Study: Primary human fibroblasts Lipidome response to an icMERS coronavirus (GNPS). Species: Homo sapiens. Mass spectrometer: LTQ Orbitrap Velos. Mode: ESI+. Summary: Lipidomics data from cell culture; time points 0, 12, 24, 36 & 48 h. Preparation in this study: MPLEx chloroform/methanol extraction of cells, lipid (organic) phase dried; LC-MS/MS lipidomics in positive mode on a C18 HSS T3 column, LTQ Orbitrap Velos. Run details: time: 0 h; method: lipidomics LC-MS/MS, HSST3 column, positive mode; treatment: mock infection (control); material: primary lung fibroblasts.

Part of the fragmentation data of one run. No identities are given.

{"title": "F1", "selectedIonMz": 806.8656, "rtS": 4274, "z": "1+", "ions": [[95.0858, 5], [123.1164, 4], [149.0590, 9], [184.0728, 100], [185.0760, 5], [217.1210, 4], [219.1732, 5], [296.3311, 7], [437.1432, 25], [438.1466, 24], [534.5959, 26], [538.5840, 5], [640.6742, 24], [788.8569, 11]]}

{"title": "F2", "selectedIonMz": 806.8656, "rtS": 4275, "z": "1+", "ions": [[184.0375, 13], [437.1602, 18], [438.1743, 16], [640.7902, 28], [641.8883, 7], [730.9976, 6], [734.8995, 6], [747.7230, 9], [753.9520, 9], [770.9650, 7], [771.9462, 28], [775.0157, 7], [788.9154, 100], [789.9076, 54]]}

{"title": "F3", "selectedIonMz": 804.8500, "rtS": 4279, "ions": [[184.0124, 23], [435.1208, 9], [436.2285, 11], [437.2418, 20], [520.7083, 8], [536.5955, 9], [538.8002, 10], [576.7963, 12], [744.9146, 9], [746.8514, 8], [769.0610, 8], [769.9249, 29], [786.8611, 100], [787.8628, 47]]}

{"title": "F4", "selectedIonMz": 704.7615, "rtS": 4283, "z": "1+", "ions": [[184.0608, 13], [284.2777, 64], [340.4055, 76], [380.4522, 31], [579.4404, 10], [644.8799, 8], [646.8024, 7], [668.8037, 7], [669.7808, 16], [673.9864, 7], [674.7968, 7], [685.8572, 16], [686.7947, 71], [687.8277, 100]]}

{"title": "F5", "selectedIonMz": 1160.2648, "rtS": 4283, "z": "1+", "ions": [[296.3299, 41], [297.3338, 15], [300.3246, 5], [352.3927, 15], [353.3968, 5], [535.5970, 6], [552.6058, 93], [553.6092, 86], [580.6378, 7], [581.6368, 7], [590.6598, 6], [591.6619, 7], [608.6679, 90], [609.6720, 100]]}

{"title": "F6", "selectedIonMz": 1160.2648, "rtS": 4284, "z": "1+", "ions": [[552.7084, 78], [553.7172, 71], [580.7524, 6], [581.7476, 7], [608.7791, 87], [609.7605, 100]]}

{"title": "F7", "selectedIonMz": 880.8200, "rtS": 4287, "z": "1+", "ions": [[551.6321, 5], [552.6405, 9], [553.6208, 8], [577.7000, 26], [578.6974, 77], [579.6779, 100], [580.6648, 76], [581.6501, 71], [605.7120, 17], [606.6874, 62], [607.6775, 74], [635.6993, 4], [863.0045, 8], [863.9421, 20]]}

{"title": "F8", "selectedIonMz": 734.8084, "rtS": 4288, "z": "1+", "ions": [[184.0803, 6], [356.4247, 6], [646.8652, 3], [715.9531, 36], [717.0779, 47], [717.9102, 100]]}

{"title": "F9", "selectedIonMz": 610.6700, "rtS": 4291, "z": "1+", "ions": [[591.9622, 55], [592.9031, 4], [610.6702, 100]]}

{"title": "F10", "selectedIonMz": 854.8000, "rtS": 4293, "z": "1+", "ions": [[551.6370, 20], [552.6315, 67], [553.5981, 66], [579.6991, 23], [580.6576, 84], [581.6173, 100], [582.3428, 5], [609.6732, 3], [836.9413, 3]]}

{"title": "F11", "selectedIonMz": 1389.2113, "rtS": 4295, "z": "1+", "ions": [[753.8233, 77], [755.8138, 35], [762.9045, 46], [763.6414, 54], [764.9129, 88], [767.8528, 100], [779.9037, 57], [781.9286, 64], [807.9225, 60], [841.8881, 41], [1304.2681, 68], [1330.6804, 49], [1332.4673, 49], [1372.4963, 85]]}

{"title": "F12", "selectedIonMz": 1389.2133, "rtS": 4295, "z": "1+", "ions": [[738.4071, 16], [754.9216, 18], [762.8839, 46], [764.7975, 100], [765.8989, 39], [780.0096, 14], [781.0509, 15], [781.8585, 28], [783.8085, 22], [784.8635, 19], [1175.2969, 13], [1276.1180, 17], [1331.7437, 16], [1371.5575, 53]]}

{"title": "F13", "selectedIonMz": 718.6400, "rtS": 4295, "ions": [[340.3966, 5], [351.3344, 6], [369.3591, 50], [370.3751, 100], [371.3870, 61], [577.6889, 21], [699.8329, 8], [700.8364, 19], [701.6906, 33]]}

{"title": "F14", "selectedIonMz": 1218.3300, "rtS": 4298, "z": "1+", "ions": [[608.6685, 48], [609.6723, 100], [610.6757, 50]]}

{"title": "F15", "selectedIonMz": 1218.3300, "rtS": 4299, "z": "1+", "ions": [[608.8700, 50], [609.8046, 100], [610.7692, 50]]}

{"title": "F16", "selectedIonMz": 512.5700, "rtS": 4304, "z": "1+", "ions": [[356.3884, 20], [357.3907, 94], [358.3939, 100]]}

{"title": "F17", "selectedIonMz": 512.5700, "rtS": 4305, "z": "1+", "ions": [[358.4306, 100], [359.0448, 8], [512.5665, 3]]}

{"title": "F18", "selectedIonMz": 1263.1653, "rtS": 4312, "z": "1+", "ions": [[624.7101, 13], [633.6748, 10], [636.5624, 29], [638.6915, 17], [651.5735, 20], [652.6927, 100], [654.6305, 10], [666.9156, 11], [680.7391, 59], [686.7461, 19], [1027.1162, 16], [1245.2628, 77], [1246.1129, 21], [1254.8076, 13]]}

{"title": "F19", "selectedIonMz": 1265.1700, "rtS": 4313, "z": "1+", "ions": [[624.7050, 10], [638.6794, 85], [639.6636, 14], [640.7838, 10], [652.7056, 24], [653.6925, 33], [660.7942, 18], [680.6340, 10], [687.8149, 13], [978.0789, 12], [1189.3027, 11], [1205.2792, 18], [1229.3164, 13], [1247.3019, 100]]}

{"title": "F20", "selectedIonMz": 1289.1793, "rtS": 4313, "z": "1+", "ions": [[638.7238, 56], [652.6853, 71], [653.7357, 35], [664.7599, 16], [666.7416, 27], [678.8409, 31], [680.6515, 100], [681.7948, 45], [682.8260, 25], [684.7448, 15], [712.8838, 20], [725.5273, 19], [1089.7469, 20], [1271.3687, 61]]}

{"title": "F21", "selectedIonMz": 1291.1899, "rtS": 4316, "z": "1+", "ions": [[106.9353, 6], [204.1521, 6], [264.2507, 6], [347.1892, 6], [498.3430, 7], [500.2744, 6], [525.7654, 7], [637.6978, 11], [642.3797, 6], [680.5714, 100], [694.5847, 12], [708.6011, 11], [847.0114, 6], [1070.3506, 8]]}

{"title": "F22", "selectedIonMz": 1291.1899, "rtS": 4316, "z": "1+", "ions": [[639.0533, 7], [652.7732, 3], [653.8226, 5], [664.7607, 4], [680.7023, 100], [681.6919, 15], [694.9056, 6], [708.7009, 24], [1051.0917, 3], [1092.2234, 4], [1273.3914, 18], [1274.3708, 4]]}

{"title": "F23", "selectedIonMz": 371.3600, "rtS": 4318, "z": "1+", "ions": [[204.2314, 46], [216.2359, 51], [217.2147, 43], [234.2552, 49], [244.2347, 100], [245.2158, 70], [258.2802, 41], [259.2712, 63], [260.2904, 54], [261.2657, 69], [274.3226, 41], [275.3048, 57], [288.3123, 40], [289.2927, 58]]}

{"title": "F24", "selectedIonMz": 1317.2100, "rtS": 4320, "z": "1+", "ions": [[666.7655, 19], [680.1066, 21], [680.8146, 100], [681.6556, 12], [692.8370, 18], [694.7607, 17], [706.6561, 36], [708.7832, 63], [709.7549, 19], [711.7351, 14], [712.8451, 18], [734.7445, 19], [736.8552, 26], [1299.5341, 27]]}

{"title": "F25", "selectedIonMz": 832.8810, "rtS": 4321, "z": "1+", "ions": [[355.0909, 5], [758.9894, 8], [779.9752, 12], [797.9539, 100], [814.9934, 25], [815.9503, 30]]}

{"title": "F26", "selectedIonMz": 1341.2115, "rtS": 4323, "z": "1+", "ions": [[694.8710, 23], [706.8834, 32], [734.8624, 99], [736.8052, 48], [737.8500, 27], [739.7467, 37], [762.8474, 23], [764.8438, 27], [765.9067, 20], [766.9430, 22], [767.7810, 19], [982.2312, 24], [1282.6877, 29], [1324.5271, 100]]}

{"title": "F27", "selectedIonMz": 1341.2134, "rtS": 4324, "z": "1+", "ions": [[706.7170, 57], [713.6721, 16], [734.8253, 31], [735.7090, 21], [736.8300, 52], [737.9156, 54], [738.7894, 43], [752.8043, 16], [764.8749, 59], [766.0659, 22], [766.9673, 19], [1281.3938, 26], [1323.3665, 100], [1324.3438, 19]]}

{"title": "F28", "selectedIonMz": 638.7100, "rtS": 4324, "ions": [[620.0075, 100], [620.8560, 6]]}

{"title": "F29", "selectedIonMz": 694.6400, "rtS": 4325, "ions": [[327.2348, 6], [356.4180, 27], [369.3782, 41], [370.3870, 100], [371.3795, 59], [566.7565, 7], [630.9146, 6], [634.6964, 6], [636.6563, 4], [637.8242, 4], [638.8836, 4], [676.1458, 20], [676.8835, 24], [677.7883, 40]]}

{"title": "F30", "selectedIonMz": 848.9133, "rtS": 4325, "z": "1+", "ions": [[521.5040, 10], [549.6405, 51], [551.5956, 26], [575.5881, 69], [577.6230, 41], [603.6019, 10], [682.8192, 9], [772.9832, 6], [788.7362, 7], [790.9757, 5], [795.9426, 16], [813.9987, 50], [830.9492, 80], [831.9200, 100]]}

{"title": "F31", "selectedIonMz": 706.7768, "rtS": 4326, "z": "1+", "ions": [[95.0851, 2], [97.1010, 3], [111.1165, 3], [184.0727, 30], [323.3308, 3], [328.3559, 2], [338.3770, 11], [351.3610, 3], [352.3923, 11], [356.3876, 60], [688.7717, 5], [706.7824, 100]]}

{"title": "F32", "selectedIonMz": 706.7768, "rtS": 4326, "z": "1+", "ions": [[184.0985, 7], [356.4195, 65], [552.7096, 7], [580.4958, 3], [646.7438, 6], [660.9351, 12], [671.8707, 5], [674.8595, 4], [687.8754, 5], [688.8837, 60], [689.8467, 100]]}

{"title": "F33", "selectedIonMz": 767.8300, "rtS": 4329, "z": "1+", "ions": [[132.1380, 19], [324.3616, 11], [352.3929, 11], [618.6905, 9], [636.7001, 100], [637.7054, 7]]}

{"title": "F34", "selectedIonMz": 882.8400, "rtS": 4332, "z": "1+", "ions": [[552.6373, 4], [553.6273, 4], [579.7504, 32], [580.7021, 98], [581.6434, 100], [582.4583, 4], [607.6938, 9], [608.7103, 36], [609.7056, 45], [865.0597, 3]]}

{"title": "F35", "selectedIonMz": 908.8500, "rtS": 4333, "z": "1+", "ions": [[578.6475, 12], [579.6318, 18], [580.6276, 10], [581.6411, 11], [605.6944, 25], [606.6891, 83], [607.6403, 100], [608.6381, 34], [609.6383, 38], [633.7012, 6], [634.7008, 20], [635.6859, 28], [891.0538, 5], [891.9457, 13]]}

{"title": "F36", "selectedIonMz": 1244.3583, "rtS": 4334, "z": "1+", "ions": [[296.3301, 14], [297.3338, 4], [324.3613, 14], [325.3650, 5], [352.3926, 26], [353.3956, 10], [590.6583, 7], [591.6621, 7], [608.6687, 97], [609.6725, 92], [618.6891, 7], [619.6925, 7], [636.7001, 95], [637.7036, 100]]}

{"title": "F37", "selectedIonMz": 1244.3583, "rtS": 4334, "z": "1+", "ions": [[608.8140, 89], [609.7606, 83], [610.4519, 4], [636.8431, 95], [637.7963, 100]]}

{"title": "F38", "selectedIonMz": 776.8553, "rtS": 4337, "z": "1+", "ions": [[370.4329, 4], [392.3591, 4], [758.4460, 7], [759.7775, 100]]}

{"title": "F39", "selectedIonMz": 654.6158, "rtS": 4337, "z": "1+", "ions": [[95.0848, 54], [120.1508, 52], [152.9129, 50], [181.8244, 55], [242.1416, 49], [274.8674, 45], [293.7394, 48], [301.0350, 47], [311.2946, 100], [351.2411, 47], [477.2102, 53], [586.4986, 46], [636.6830, 53], [648.3286, 49]]}

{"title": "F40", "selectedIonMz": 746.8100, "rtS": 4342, "ions": [[184.0644, 15], [369.4342, 12], [370.4258, 20], [371.4314, 11], [478.5760, 6], [605.6400, 56], [704.6758, 6], [710.9253, 7], [711.8645, 10], [716.9706, 6], [717.9974, 6], [718.9996, 7], [728.8418, 53], [729.8444, 100]]}

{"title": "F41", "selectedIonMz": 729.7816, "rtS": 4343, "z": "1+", "ions": [[351.4309, 8], [461.5614, 10], [477.6897, 12], [505.6180, 9], [561.7268, 10], [575.8113, 8], [603.8337, 9], [631.8657, 9], [659.8512, 10], [673.7784, 13], [702.9281, 51], [711.1112, 11], [711.9104, 100], [712.7498, 15]]}

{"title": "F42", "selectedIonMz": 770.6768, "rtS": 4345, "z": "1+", "ions": [[369.4095, 24], [502.7096, 4], [574.6970, 4], [629.7429, 11], [637.8330, 30], [638.8459, 100], [639.8563, 90], [751.9116, 8], [752.9371, 29], [753.8842, 8]]}

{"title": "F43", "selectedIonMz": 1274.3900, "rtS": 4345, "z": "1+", "ions": [[636.7000, 50], [637.7036, 100], [638.7066, 49]]}

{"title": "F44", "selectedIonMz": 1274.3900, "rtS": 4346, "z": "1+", "ions": [[636.9213, 54], [637.8680, 100], [638.8073, 52], [639.5992, 3]]}

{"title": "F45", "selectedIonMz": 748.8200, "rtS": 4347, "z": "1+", "ions": [[109.1008, 6], [184.0729, 100], [188.2004, 6], [216.2320, 8], [240.2687, 7], [244.2628, 26], [268.2996, 24], [272.2941, 73], [282.3144, 13], [296.3303, 30], [300.3250, 88], [328.3563, 9], [356.3876, 42], [730.8144, 17]]}

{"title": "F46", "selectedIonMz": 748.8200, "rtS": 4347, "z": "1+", "ions": [[184.0348, 9], [244.2870, 4], [272.2725, 12], [300.3150, 22], [340.3283, 4], [356.4075, 26], [364.3972, 10], [381.3094, 100], [426.5160, 6], [607.7266, 5], [688.5822, 5], [713.8505, 4], [730.8313, 54], [731.8713, 74]]}

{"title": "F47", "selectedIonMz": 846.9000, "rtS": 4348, "ions": [[184.0486, 6], [429.4982, 5], [430.4992, 5], [547.7562, 9], [575.6993, 7], [578.8008, 4], [661.7852, 5], [734.0155, 15], [786.9098, 5], [794.1273, 4], [812.0067, 19], [828.3334, 6], [829.0411, 49], [830.0245, 100]]}

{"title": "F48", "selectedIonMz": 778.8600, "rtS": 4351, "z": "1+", "ions": [[356.4081, 6], [371.4146, 3], [387.3234, 4], [392.3640, 6], [743.7852, 8], [760.1025, 5], [760.9622, 23], [761.9137, 100]]}

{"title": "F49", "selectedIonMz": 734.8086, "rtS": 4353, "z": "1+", "ions": [[184.0494, 6], [356.4225, 9], [688.8866, 4], [715.8064, 5], [716.9940, 23], [717.9061, 100]]}

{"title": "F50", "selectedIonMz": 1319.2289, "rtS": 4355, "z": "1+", "ions": [[681.5696, 42], [693.7688, 35], [708.7875, 26], [709.9353, 53], [710.8992, 26], [722.7820, 21], [736.7855, 56], [737.8806, 100], [899.1345, 21], [1108.0532, 28], [1260.4194, 45], [1262.1805, 19], [1302.4845, 99], [1308.9232, 53]]}

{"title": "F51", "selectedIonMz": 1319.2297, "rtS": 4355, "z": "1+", "ions": [[692.8209, 20], [694.8026, 16], [708.9440, 34], [709.7804, 35], [711.9471, 13], [722.7299, 11], [734.7939, 12], [736.7019, 100], [839.1149, 16], [978.8712, 12], [1263.4832, 12], [1277.6193, 22], [1283.4503, 20], [1301.4037, 44]]}

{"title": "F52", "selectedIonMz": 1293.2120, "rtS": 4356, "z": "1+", "ions": [[666.7192, 33], [667.7618, 38], [695.7356, 23], [709.7710, 27], [1039.8054, 21], [1041.0793, 16], [1041.9281, 47], [1042.9270, 57], [1082.3988, 31], [1232.4812, 18], [1234.4780, 45], [1235.9741, 16], [1276.4369, 100], [1277.3806, 20]]}

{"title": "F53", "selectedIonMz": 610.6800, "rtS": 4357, "ions": [[591.9128, 100], [592.8676, 9]]}

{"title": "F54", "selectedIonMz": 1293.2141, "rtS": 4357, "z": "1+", "ions": [[666.8240, 100], [680.8260, 29], [681.7388, 34], [682.7423, 20], [694.7613, 15], [708.7584, 38], [709.8496, 43], [710.7342, 49], [1041.9344, 40], [1082.0361, 21], [1233.3258, 24], [1264.0710, 15], [1274.8907, 23], [1275.5616, 89]]}

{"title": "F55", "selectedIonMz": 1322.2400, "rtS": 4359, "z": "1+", "ions": [[694.8584, 84], [695.8753, 70], [709.9310, 21], [736.9044, 56], [737.9138, 26], [745.0509, 19], [1015.1283, 26], [1042.1345, 24], [1262.3894, 42], [1265.6482, 18], [1286.3289, 18], [1290.2418, 17], [1304.5205, 100], [1305.3521, 20]]}

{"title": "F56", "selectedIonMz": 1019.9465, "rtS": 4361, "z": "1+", "ions": [[369.3953, 100], [649.6625, 20], [651.7363, 51], [663.7962, 13], [689.7429, 27], [697.8224, 18], [703.7260, 18], [717.8684, 11], [723.8361, 14], [731.7990, 22], [737.8226, 47], [743.7836, 11], [757.8867, 10], [1002.1105, 26]]}

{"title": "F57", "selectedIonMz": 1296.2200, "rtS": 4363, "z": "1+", "ions": [[668.8185, 18], [669.7352, 19], [708.7739, 33], [735.8159, 16], [736.8801, 36], [1044.0477, 34], [1044.9342, 33], [1066.1531, 18], [1261.7701, 21], [1270.1923, 32], [1278.3774, 100], [1279.3496, 21], [1280.0654, 36], [1287.4580, 30]]}

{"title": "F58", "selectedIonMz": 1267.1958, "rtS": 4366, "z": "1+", "ions": [[638.7596, 43], [666.7007, 31], [667.6989, 14], [707.7129, 12], [708.7092, 12], [763.8766, 16], [956.3673, 18], [1152.3156, 15], [1191.2349, 13], [1223.4849, 13], [1232.3917, 15], [1233.3163, 17], [1250.3711, 100], [1251.4175, 13]]}

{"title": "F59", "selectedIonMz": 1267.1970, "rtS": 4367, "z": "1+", "ions": [[638.7135, 82], [639.6678, 87], [652.6319, 24], [664.7026, 19], [680.7330, 26], [694.9971, 16], [882.0518, 17], [999.8320, 19], [1015.7906, 20], [1187.5195, 19], [1207.3650, 18], [1208.1892, 26], [1249.5042, 100], [1250.4719, 28]]}

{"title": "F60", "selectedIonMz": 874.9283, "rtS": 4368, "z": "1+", "ions": [[538.7744, 4], [575.7687, 11], [577.6679, 6], [601.6974, 7], [603.7664, 3], [801.0864, 6], [822.0146, 12], [839.0018, 4], [840.0642, 100], [856.1647, 3], [857.0911, 24], [858.0247, 32]]}
